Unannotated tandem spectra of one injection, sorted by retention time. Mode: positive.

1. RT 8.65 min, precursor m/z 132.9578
86.1182 19
87.0952 20
88.0562 10
88.9670 100
89.9966 4
91.0739 3
101.0370 63
105.0799 14
115.0770 8
119.0304 1

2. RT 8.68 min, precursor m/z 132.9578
87.0772 17
88.0555 8
88.9649 100
90.0216 3
97.1330 2
100.0117 1
101.0234 67
103.0596 1
105.0540 13
115.0350 5

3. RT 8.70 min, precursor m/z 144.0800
84.0511 38
98.0715 48
99.0984 26
100.9901 17
102.0872 13
112.1380 96
116.1490 29
117.0327 43
126.0366 42
127.0534 100

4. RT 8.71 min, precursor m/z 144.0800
84.0438 67
88.1216 13
99.0261 26
101.0400 22
111.1040 19
115.0705 12
117.1474 100
118.1302 14
126.1100 65
127.0629 97

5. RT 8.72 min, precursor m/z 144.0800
58.0499 7
101.0428 4
102.1116 3
103.1313 3
112.1196 44
113.1315 4
115.1248 3
117.0769 56
118.0875 3
127.0618 100

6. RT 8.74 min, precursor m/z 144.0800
98.1181 17
111.0836 4
112.1483 49
115.1109 6
116.1579 14
126.0447 2
127.0530 100
141.1816 2

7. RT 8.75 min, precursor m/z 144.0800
60.0895 2
98.1256 43
99.0613 35
101.0335 9
102.1367 5
112.1141 42
116.1376 15
117.0753 100
126.1405 61
127.0530 95

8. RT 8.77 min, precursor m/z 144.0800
71.0518 2
86.1080 2
98.1322 16
99.1026 48
100.1346 2
102.9228 4
112.0660 29
114.0978 3
126.1257 16
127.0580 100

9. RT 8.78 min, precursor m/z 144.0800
72.0687 2
85.0936 8
99.1352 17
101.0194 6
112.0964 25
114.9587 7
127.1308 100
128.0075 6

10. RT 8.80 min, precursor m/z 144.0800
99.0994 16
100.0793 7
112.1292 18
115.0166 2
116.1514 9
117.1450 35
118.0482 4
127.0596 100
128.1183 1
141.1457 3

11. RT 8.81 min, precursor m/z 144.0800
84.1034 16
88.0876 14
101.0670 2
105.1134 4
112.0426 32
113.0452 3
115.0823 3
117.1601 36
127.0420 100
128.1134 5

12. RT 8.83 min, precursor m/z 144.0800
69.0187 1
82.0557 3
88.1109 4
101.0375 7
113.1193 3
114.1007 1
116.1390 5
117.1397 38
127.0973 100

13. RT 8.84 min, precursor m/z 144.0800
98.1363 15
99.0484 41
101.0338 10
102.0854 6
111.1420 5
112.1518 26
117.0574 24
118.1254 6
127.0775 100
128.0856 7

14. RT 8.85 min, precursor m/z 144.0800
84.0556 18
85.0703 4
99.1075 33
101.1348 7
109.0854 6
112.1363 34
114.1552 4
116.9803 35
126.1191 7
127.0353 100

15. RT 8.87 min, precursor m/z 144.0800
71.0816 3
85.0920 11
88.1160 7
101.1265 4
110.0945 3
111.0879 6
112.0696 88
113.0849 3
116.0863 13
127.1611 100

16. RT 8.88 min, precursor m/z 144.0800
85.0808 3
98.0490 19
99.0818 41
102.1408 3
112.1075 51
116.1185 12
117.0821 19
118.1526 5
126.0891 15
127.0314 100

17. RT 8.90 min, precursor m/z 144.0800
83.0444 1
99.1337 29
100.0814 3
101.1144 10
102.1005 4
112.0968 42
113.0630 2
126.1250 13
127.0721 100
127.8894 2

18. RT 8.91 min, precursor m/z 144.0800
84.1171 8
98.1167 15
99.0968 41
109.0599 4
112.1505 26
114.9580 4
116.0578 10
117.1521 13
126.1391 14
127.1363 100

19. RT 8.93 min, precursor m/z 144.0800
85.1156 3
99.0683 31
101.0529 4
102.1091 3
109.1232 2
112.0282 38
115.1056 2
117.1116 11
127.1028 100
127.9867 2

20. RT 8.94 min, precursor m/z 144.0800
84.1206 16
84.9578 4
88.1128 4
98.1153 29
99.0540 46
101.0368 10
111.1491 5
112.1348 47
126.0696 20
127.0505 100

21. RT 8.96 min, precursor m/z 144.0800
85.0370 3
100.0711 2
101.0588 13
109.1502 3
115.0327 3
117.1560 6
127.0627 100
128.0941 2
135.1322 1
136.9852 1

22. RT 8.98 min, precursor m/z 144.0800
85.0641 5
99.0950 27
100.0972 5
101.0620 7
102.0519 6
111.0501 5
112.0839 45
116.0511 12
126.0866 15
127.0539 100

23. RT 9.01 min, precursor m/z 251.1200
190.9757 5
193.0751 2
204.9580 9
206.1993 2
207.0423 7
208.9901 5
218.9745 22
222.9936 100
233.0775 16
237.0590 3

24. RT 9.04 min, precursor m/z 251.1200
190.9761 5
193.1791 2
205.0626 8
207.1642 5
209.1183 5
219.0124 23
221.1384 2
223.0063 100
233.1288 13
237.0614 3

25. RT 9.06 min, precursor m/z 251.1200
190.9683 5
205.0094 10
206.2086 2
207.0788 6
209.0815 3
215.2192 2
219.0157 21
223.0413 100
233.1358 13
237.0272 3

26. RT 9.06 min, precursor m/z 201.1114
101.0712 4
111.0967 25
129.1156 89
147.0888 7
155.0358 7
157.1111 4
169.0514 8
171.0634 4
173.1139 5
183.1072 100

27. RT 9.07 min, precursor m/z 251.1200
191.1821 6
193.1767 2
204.9810 9
207.0866 5
209.0070 3
215.2180 3
218.9902 22
223.0509 100
233.1158 11
237.0832 3

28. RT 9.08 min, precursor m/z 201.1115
101.1325 3
111.0455 28
129.0624 85
147.0430 6
155.0813 5
157.0146 3
169.0196 8
170.9676 4
173.1615 5
183.0964 100

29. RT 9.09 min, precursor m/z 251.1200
191.0226 4
193.0333 1
204.9543 11
207.0273 6
208.9800 5
218.9529 23
221.0150 1
222.9739 100
233.1021 12
236.9913 2

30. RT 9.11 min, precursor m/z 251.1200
191.1498 8
204.9950 9
206.1829 3
207.0060 5
208.9946 2
219.0033 25
223.0316 100
233.1298 14
234.1781 1
237.0537 3

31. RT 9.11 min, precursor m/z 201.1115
101.0849 5
111.0776 26
129.0751 94
147.0236 7
155.0443 7
157.0804 3
169.0025 8
171.0076 4
173.0753 5
183.0888 100

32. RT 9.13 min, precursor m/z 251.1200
190.9592 5
204.9375 7
206.8388 8
209.0796 3
215.2114 2
218.9807 22
221.1594 2
223.0050 100
233.1133 12
237.0794 2

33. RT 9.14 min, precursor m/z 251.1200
190.9893 4
195.0924 1
205.1348 9
206.1874 1
207.0340 7
209.0709 3
219.1137 21
223.0277 100
233.1271 12
237.1178 4

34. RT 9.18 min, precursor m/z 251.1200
175.1120 2
191.0093 6
204.9940 8
206.1795 2
207.1007 6
209.0285 4
219.0250 19
223.0025 100
233.1124 10
237.0502 2

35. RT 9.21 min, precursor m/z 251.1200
147.1407 2
177.0793 1
191.1096 5
204.9763 11
207.0034 5
208.9685 3
218.9727 18
222.9811 100
233.0771 11
237.0810 1

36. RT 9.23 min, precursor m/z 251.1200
146.9966 4
190.9408 4
204.9504 13
207.0077 6
208.9848 4
217.0561 2
218.9868 20
222.9817 100
233.0800 12
236.8206 3

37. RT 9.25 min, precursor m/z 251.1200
147.0631 5
191.0078 4
205.0347 12
206.1757 2
206.9941 5
209.0411 3
218.9822 17
222.9827 100
233.0774 10
237.0939 2

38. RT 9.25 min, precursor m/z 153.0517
83.0938 6
97.0287 4
109.1033 8
111.0701 14
121.0518 100
122.9721 4
125.0670 36
135.0479 66
136.0907 7
138.9934 9

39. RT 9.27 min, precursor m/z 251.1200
147.1189 4
190.9720 5
204.9818 13
207.0170 4
209.0590 4
215.1909 1
218.9623 22
222.9836 100
233.0867 12
237.0558 2

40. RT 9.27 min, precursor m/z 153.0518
93.1229 11
97.0746 5
107.1382 11
109.0982 6
121.0396 100
123.0292 4
125.0392 34
135.0528 71
135.9972 4
139.0607 12

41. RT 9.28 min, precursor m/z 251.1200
147.1043 3
190.9449 5
204.9829 11
206.0642 2
207.0215 6
209.0120 4
218.9961 15
223.0323 100
233.1414 11
237.0388 2

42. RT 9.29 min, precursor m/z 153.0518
93.0256 8
95.1167 6
97.0947 5
109.0900 9
111.0652 16
121.0603 100
125.0798 33
135.0606 64
136.0515 8
139.1290 7

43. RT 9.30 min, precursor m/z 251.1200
147.0860 2
191.0617 5
205.0034 10
206.0996 2
207.0259 7
209.1385 3
219.0119 17
223.0444 100
233.1805 10
237.0438 2

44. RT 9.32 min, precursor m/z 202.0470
98.1031 55
112.1003 14
129.0798 25
130.0605 100
156.0725 93
158.0741 16
170.1481 13
171.9052 25
174.0895 15
184.0945 94

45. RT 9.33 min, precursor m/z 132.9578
87.0733 12
88.0279 7
89.0187 100
90.0110 4
97.0827 2
101.0138 69
105.1041 17
115.0325 3
116.1432 2
119.0930 1

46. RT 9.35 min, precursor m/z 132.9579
87.0186 14
88.0315 6
88.9849 100
90.0289 4
97.0784 1
101.0012 60
105.0862 16
115.1154 3
118.9979 2

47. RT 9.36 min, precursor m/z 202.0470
129.0710 25
130.0849 100
156.1055 79
158.1019 13
160.1633 10
170.1431 14
172.0511 18
174.1759 10
184.0763 85
185.0470 13

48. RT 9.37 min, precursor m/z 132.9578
87.0647 15
88.0247 8
88.9826 100
90.0594 4
91.1255 4
100.0552 1
101.0548 66
105.1088 19
115.1321 3
119.1224 3

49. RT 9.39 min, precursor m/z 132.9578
87.0667 15
88.0636 7
88.9904 100
89.9901 4
91.1230 3
101.0495 62
102.0324 1
105.0962 19
115.0333 5
119.1457 2

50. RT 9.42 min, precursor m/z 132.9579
73.0652 2
86.1100 14
87.0804 15
88.0512 9
88.9928 100
90.0643 4
101.0029 70
105.0280 22
115.1221 4
119.1044 3

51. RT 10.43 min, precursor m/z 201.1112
111.0967 27
129.1107 89
145.1250 4
147.1008 6
155.1559 4
157.1129 2
159.1768 5
169.1078 5
173.0608 8
183.1341 100

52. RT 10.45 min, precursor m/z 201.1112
111.0843 30
129.0839 88
145.1450 3
147.0867 7
155.1165 5
159.1605 4
169.0601 9
173.0963 8
183.0724 100
184.0753 3

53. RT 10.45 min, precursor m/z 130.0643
86.0724 28
87.0544 67
95.1213 3
97.0092 4
98.1016 16
100.0451 4
101.0154 8
102.0959 100
103.1382 10
115.0739 3

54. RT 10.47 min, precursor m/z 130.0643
71.0809 2
84.0717 100
85.9695 7
87.0490 19
91.1144 5
98.0852 7
101.1017 3
102.9780 2
110.0849 2
113.1215 7

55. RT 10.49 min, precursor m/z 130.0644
58.0562 2
74.0998 15
83.0492 1
84.0577 100
86.9999 19
102.0934 37
103.0950 1
112.1114 30

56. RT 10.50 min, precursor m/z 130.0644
58.0668 5
84.0703 100
86.0716 13
86.9564 22
91.1074 6
99.0550 9
101.0650 3
112.0630 18
113.1536 10
127.1634 3

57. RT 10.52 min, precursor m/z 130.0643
72.0439 3
84.0753 100
85.0329 9
87.0529 31
91.1046 1
101.1163 3
109.0981 1
113.1549 25
115.1081 2

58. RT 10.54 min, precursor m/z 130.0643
84.0973 100
87.0807 34
101.0447 3
102.0952 29
103.0335 3
109.1158 2
112.0705 32
113.1242 14
116.1309 3

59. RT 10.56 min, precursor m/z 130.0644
74.0314 36
85.0648 19
86.0330 55
87.0001 73
98.1185 27
99.0732 21
101.0858 8
102.1027 100
113.1501 48
116.0395 7

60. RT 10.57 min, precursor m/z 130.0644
74.0978 30
86.0483 20
87.0057 84
96.9652 4
99.0559 15
102.1006 100
103.1416 4
113.1015 40
121.0390 1

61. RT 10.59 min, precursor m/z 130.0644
58.0697 3
84.0667 100
86.0531 10
87.0737 28
88.1222 13
98.1062 10
99.1026 6
102.1082 33
103.0798 3
112.0768 13

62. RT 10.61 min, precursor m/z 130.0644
74.1094 9
84.1063 100
86.0917 15
87.1022 36
98.0939 14
99.1102 8
100.9754 9
102.1112 42
103.1417 5
113.0833 12

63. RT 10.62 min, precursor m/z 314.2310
107.1310 1
135.1519 10
144.1024 2
153.1479 17
157.0733 1
171.1734 3
255.1884 100
296.1890 1

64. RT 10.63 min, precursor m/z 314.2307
107.1405 2
135.1497 11
144.1436 2
153.1398 17
157.0746 2
171.1152 3
255.2012 100
296.2911 1

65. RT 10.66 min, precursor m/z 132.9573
88.1006 9
89.0020 100
89.9687 7
101.0219 86
105.1103 85
119.1292 1

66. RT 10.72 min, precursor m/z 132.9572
87.0384 10
88.0160 8
89.0060 100
90.0154 5
91.0929 7
101.0178 60
103.0778 2
105.1166 85
106.1411 2
119.1139 3

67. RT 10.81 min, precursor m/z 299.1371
226.1846 11
239.2036 15
240.2144 18
254.2478 16
255.2540 13
257.2329 14
271.2533 100
272.2392 9
282.2343 15
284.2273 26

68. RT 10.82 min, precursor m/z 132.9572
73.0909 1
87.1167 10
88.0491 4
88.9341 97
90.0915 2
101.0262 80
105.0886 100
106.0295 2
115.0404 3
119.1109 2

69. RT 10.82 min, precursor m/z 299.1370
226.1726 12
239.1953 18
240.2005 20
254.2251 16
255.2357 16
257.2232 18
271.2426 100
281.2111 10
282.2141 15
284.2050 27

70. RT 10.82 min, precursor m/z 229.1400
83.1158 5
111.0442 8
129.0188 35
147.0323 44
169.1027 5
187.1555 7
193.1195 14
197.1120 10
201.1394 6
211.0997 100

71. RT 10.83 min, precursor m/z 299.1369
226.1403 12
239.1912 16
240.1688 21
254.1819 17
255.1960 17
257.1864 14
271.1966 100
272.1994 13
282.1880 16
284.1783 25

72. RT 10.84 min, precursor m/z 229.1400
101.0991 4
111.1227 9
117.1559 4
129.1094 38
147.0910 48
187.1451 6
193.1917 12
197.0945 10
211.1600 100
212.1897 6

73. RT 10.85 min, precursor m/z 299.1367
226.1363 13
239.1913 17
240.1978 23
254.2009 15
255.2436 17
257.1840 17
271.2165 100
272.1716 13
282.2032 17
284.2015 27

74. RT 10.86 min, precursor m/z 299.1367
226.1381 13
239.1736 18
240.1876 21
254.1630 17
255.2000 18
257.1730 18
271.1950 100
272.1702 14
282.1620 15
284.1808 28

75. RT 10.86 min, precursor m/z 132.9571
87.1145 12
88.1035 8
88.9656 100
90.0096 3
101.0238 66
105.0891 96
106.0793 4
119.0566 3

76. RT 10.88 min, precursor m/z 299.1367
226.1903 13
239.2004 19
240.2178 21
254.2197 16
255.2262 14
257.2337 16
271.2565 100
272.2264 13
282.2224 16
284.2168 25

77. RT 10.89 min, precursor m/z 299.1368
226.1579 13
239.1742 18
240.1896 21
254.1952 14
255.2123 18
257.2103 16
271.2110 100
272.1701 11
282.1874 16
284.1966 29

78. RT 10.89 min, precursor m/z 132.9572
88.0452 9
88.9449 93
90.0538 2
91.0425 6
101.0148 65
103.0515 2
105.1004 100
106.1199 2
115.0770 1
118.9347 1

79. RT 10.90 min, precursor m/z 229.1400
129.0895 32
141.1361 6
147.0604 43
183.0171 6
187.0614 4
193.0692 10
197.1783 12
201.2090 7
211.1326 100
212.2176 6

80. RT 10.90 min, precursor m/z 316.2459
144.0942 3
155.1821 20
255.2495 3
256.2508 5
257.2489 100
271.1537 5
287.2166 2
288.2748 3
297.2184 3
298.2647 8

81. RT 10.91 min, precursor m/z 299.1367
226.1316 11
239.1426 19
240.1852 23
254.1759 15
255.2065 17
257.2107 16
271.2289 100
272.1933 13
282.1836 17
284.1700 26

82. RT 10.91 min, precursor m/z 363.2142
121.0871 13
267.2159 32
269.2392 18
281.2362 18
291.2243 18
297.2253 25
309.2491 67
315.2789 10
327.2563 100
345.2487 62

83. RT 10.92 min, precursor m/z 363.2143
121.0763 12
249.2440 9
267.2737 30
269.3018 17
281.2823 17
291.2814 19
297.2899 21
309.2911 62
327.3294 100
345.3230 58

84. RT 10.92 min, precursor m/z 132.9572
87.0859 10
88.0740 5
89.0598 96
90.0346 4
91.0927 6
101.0395 71
103.0431 1
105.1078 100
106.1452 5
118.9727 3

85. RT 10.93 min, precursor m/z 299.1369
226.1795 14
239.1873 18
240.1953 24
254.1996 17
255.2319 19
257.2022 18
271.2419 100
281.2681 13
282.2003 16
284.2101 30

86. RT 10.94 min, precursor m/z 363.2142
121.0773 13
249.1738 9
267.1872 29
269.2417 16
281.2291 15
291.2787 16
297.2463 24
309.2634 59
327.2839 100
345.2697 55

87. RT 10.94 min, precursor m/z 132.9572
87.1246 10
88.9803 74
90.0552 4
91.0231 5
101.0621 61
105.0815 100
119.0737 1

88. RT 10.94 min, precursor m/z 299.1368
226.1257 13
239.1768 19
240.1543 21
254.1793 15
255.2164 18
257.2016 19
271.1833 100
272.1880 13
282.1759 16
284.1898 28

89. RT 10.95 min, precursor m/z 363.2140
121.0947 11
267.2368 29
269.2452 15
279.2425 8
281.2557 16
291.2423 17
297.2669 21
309.2689 58
327.2846 100
345.2502 59

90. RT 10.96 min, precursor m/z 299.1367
226.1096 13
239.1324 18
240.1675 22
254.1702 16
255.1878 17
257.1731 17
271.1851 100
272.1597 14
282.1526 16
284.1490 27

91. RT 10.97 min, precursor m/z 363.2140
121.1060 13
249.2339 9
267.2381 28
269.2517 14
281.2456 16
291.2464 17
297.2731 23
309.2820 59
327.2992 100
345.2751 60

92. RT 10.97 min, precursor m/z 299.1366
239.2144 17
240.2231 20
254.2334 16
255.2552 15
257.2143 17
271.2391 100
272.2130 12
281.2824 14
282.2285 17
284.2423 25

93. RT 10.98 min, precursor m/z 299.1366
226.1294 12
239.1485 17
240.1675 21
254.1357 16
255.1764 17
257.1581 15
271.1996 100
281.2307 14
282.1702 16
284.1702 26

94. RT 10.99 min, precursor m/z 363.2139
121.1021 13
267.2769 31
269.2588 15
281.2693 14
291.2560 17
297.2804 21
309.3048 58
315.3080 9
327.3064 100
345.3342 58

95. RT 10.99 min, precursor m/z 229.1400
111.0581 7
129.0585 41
147.0681 46
183.0939 7
187.0966 7
193.1064 12
197.0659 9
201.1651 5
211.1216 100
212.1869 5

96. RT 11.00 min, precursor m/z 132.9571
88.0257 7
88.9765 75
90.0755 4
91.0496 6
101.0078 44
105.0671 100
106.0863 3
115.0501 1

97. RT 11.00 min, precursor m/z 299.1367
226.1347 14
239.1682 18
240.1603 22
254.1939 16
255.1955 15
257.1720 17
271.2091 100
281.2499 16
282.1659 16
284.1591 27

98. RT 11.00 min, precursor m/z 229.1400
111.1514 10
129.0930 36
147.0016 51
187.1319 7
193.1469 13
194.1871 6
197.1873 9
201.0711 9
211.1238 100
212.2096 14

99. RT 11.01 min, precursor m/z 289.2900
85.0737 1
88.1056 25
89.1154 4
106.1057 100
107.1095 14
271.3235 14

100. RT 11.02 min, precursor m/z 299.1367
226.1484 14
239.1579 19
240.1819 23
254.1528 15
255.1835 20
257.1944 19
271.2076 100
281.2308 19
282.2036 16
284.1915 26

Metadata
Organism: Homo sapiens
Mass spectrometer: LTQ Orbitrap Velos (Thermo Scientific)
Run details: material: maternal plasma
Title: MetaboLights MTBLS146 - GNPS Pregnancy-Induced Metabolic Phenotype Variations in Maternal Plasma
